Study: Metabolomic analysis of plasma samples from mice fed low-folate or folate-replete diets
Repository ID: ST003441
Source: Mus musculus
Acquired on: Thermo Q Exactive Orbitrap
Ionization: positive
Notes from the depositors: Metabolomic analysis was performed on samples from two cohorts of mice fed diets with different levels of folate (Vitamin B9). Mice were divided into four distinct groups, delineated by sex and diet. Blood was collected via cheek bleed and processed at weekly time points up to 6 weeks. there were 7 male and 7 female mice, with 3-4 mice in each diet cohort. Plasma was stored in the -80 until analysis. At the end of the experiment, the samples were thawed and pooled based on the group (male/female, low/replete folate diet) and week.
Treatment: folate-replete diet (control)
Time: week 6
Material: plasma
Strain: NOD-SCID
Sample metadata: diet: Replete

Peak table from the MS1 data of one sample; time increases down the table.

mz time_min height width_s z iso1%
927.352 7.32 9.0e5 22 - -
927.574 7.32 5.0e5 9 - -
877.218 7.32 3.4e5 21 - -
980.908 7.32 1.9e5 21 - -
927.908 7.32 1.1e5 8 - -
314.160 7.32 9.6e4 12 - -
873.279 7.34 1.0e6 28 - -
927.240 7.34 8.9e5 24 - -
306.081 7.34 6.6e5 15 - -
834.717 7.34 6.3e5 21 - -
878.554 7.34 4.4e5 8 - -
175.071 7.34 2.7e5 8 - -
158.045 7.34 2.3e5 8 - -
144.102 7.34 2.2e5 34 - -
247.129 7.34 1.2e5 5 - -
679.440 7.34 1.2e5 8 - -
878.775 7.36 3.6e5 21 - -
128.954 7.36 1.3e5 6 - -
585.795 7.36 1.1e5 12 - -
876.995 7.38 8.3e5 13 - -
284.099 7.38 6.9e5 14 - -
877.108 7.38 4.5e5 15 - -
986.244 7.38 4.3e5 11 - -
926.906 7.38 2.6e5 23 - -
127.050 7.38 2.2e5 12 - -
404.148 7.38 1.4e5 17 - -
835.017 7.40 6.1e5 6 - -
155.011 7.40 2.6e5 15 - -
789.295 7.40 2.2e5 12 - -
968.140 7.42 7.8e5 6 - -
116.036 7.42 6.5e5 6 - -
105.954 7.42 2.8e5 107 - -
122.089 7.42 2.6e5 6 - -
871.276 7.42 2.3e5 9 - -
927.017 7.44 6.9e5 9 - -
871.131 7.44 3.8e5 11 - -
986.120 7.44 3.6e5 15 - -
985.994 7.44 3.4e5 15 - -
221.017 7.46 5.3e5 13 - -
122.080 7.46 3.6e5 11 - -
878.663 7.46 3.5e5 15 - -
498.281 7.46 3.1e5 13 - -
764.495 7.46 2.7e5 13 - -
322.055 7.46 2.5e5 17 - -
163.111 7.46 1.5e5 12 - -
309.950 7.46 1.2e5 9 - -
160.035 7.48 1.0e6 13 - -
157.097 7.48 5.2e5 14 - -
737.253 7.48 4.9e5 13 1 33
878.887 7.48 4.3e5 12 - -
121.088 7.48 4.2e5 12 - -
927.796 7.48 3.4e5 27 - -
231.134 7.48 2.9e5 12 - -
371.122 7.48 2.3e5 12 - -
166.048 7.48 2.0e5 12 - -
74.072 7.48 1.8e5 12 - -
963.692 7.48 1.5e5 8 3 113
138.055 7.48 1.1e5 15 - -
873.565 7.50 6.2e5 25 - -
876.439 7.50 4.4e5 9 - -
297.080 7.50 2.7e5 8 - -
225.033 7.50 2.6e5 9 - -
416.028 7.50 1.9e5 13 - -
205.003 7.50 1.4e5 8 - -
138.053 7.52 8.0e5 11 - -
368.167 7.52 2.7e5 7 - -
872.227 7.52 2.5e5 8 - -
328.162 7.52 2.1e5 14 - -
158.093 7.52 1.3e5 7 - -
97.991 7.52 1.2e5 11 - -
107.644 7.52 1.2e5 11 - -
434.335 7.52 9.7e4 7 - -
122.089 7.54 4.3e5 8 - -
116.080 7.54 4.0e5 11 - -
873.707 7.54 3.8e5 27 - -
160.097 7.54 3.8e5 15 - -
194.048 7.54 3.0e5 15 - -
781.554 7.54 2.9e5 33 - -
878.554 7.54 2.7e5 11 - -
122.049 7.54 2.5e5 12 - -
224.113 7.54 1.5e5 12 - -
253.116 7.54 1.2e5 7 - -
208.155 7.54 1.2e5 7 - -
970.920 7.56 9.9e5 38 - -
116.076 7.56 9.8e5 14 - -
241.155 7.56 5.0e5 18 - -
116.063 7.56 4.1e5 13 - -
116.064 7.56 3.3e5 17 - -
333.172 7.56 3.0e5 17 - -
116.085 7.56 2.7e5 11 - -
966.924 7.56 2.3e5 11 - -
877.331 7.56 2.1e5 13 - -
190.107 7.56 1.2e5 14 - -
107.620 7.56 1.2e5 9 - -
116.039 7.58 7.4e5 9 - -
211.105 7.58 4.7e5 12 - -
967.031 7.58 2.8e5 17 - -
227.079 7.58 1.5e5 9 - -
107.632 7.58 1.1e5 8 - -
163.133 7.58 9.9e4 8 - -
